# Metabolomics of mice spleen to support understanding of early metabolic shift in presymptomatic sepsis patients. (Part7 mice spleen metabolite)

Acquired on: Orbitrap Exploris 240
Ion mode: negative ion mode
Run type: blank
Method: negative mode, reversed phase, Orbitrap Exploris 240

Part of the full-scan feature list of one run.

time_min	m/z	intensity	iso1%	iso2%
10.11	342.854	4.9e4	-	-
10.11	121.923	4.3e4	-	-
10.11	285.853	4.2e4	-	-
10.11	451.808	3.3e4	-	-
10.11	159.008	3.1e4	-	-
10.11	236.920	2.7e4	-	-
10.12	673.742	4.0e4	-	-
10.12	464.164	3.8e4	-	-
10.12	450.842	3.4e4	-	-
10.12	124.891	3.3e4	-	-
10.12	344.864	2.9e4	-	-
10.13	260.917	4.4e4	-	-
10.13	162.933	3.5e4	-	-
10.13	100.953	2.9e4	-	-
10.13	187.936	2.6e4	-	-
10.13	722.793	2.6e4	-	-
10.14	654.806	4.4e4	-	-
10.14	333.865	3.6e4	-	-
10.14	525.772	3.2e4	-	-
10.14	679.705	3.1e4	-	-
10.14	142.929	2.6e4	-	-
10.14	388.890	2.6e4	-	-
10.14	161.885	2.4e4	-	-
10.15	403.849	3.4e4	-	-
10.15	519.778	3.0e4	-	-
10.15	630.764	2.7e4	-	-
10.15	602.765	2.6e4	-	-
10.16	539.826	2.8e4	-	-
10.16	405.850	2.8e4	-	-
10.16	480.793	2.7e4	-	-
10.16	756.740	2.5e4	-	-
10.17	473.836	9.0e4	-	-
10.17	102.934	7.8e4	-	-
10.17	464.803	3.8e4	-	-
10.17	407.879	3.3e4	-	-
10.17	102.957	3.0e4	-	-
10.17	232.840	2.5e4	-	-
10.18	233.890	5.1e4	-	-
10.18	187.889	3.6e4	-	-
10.18	117.000	2.9e4	-	-
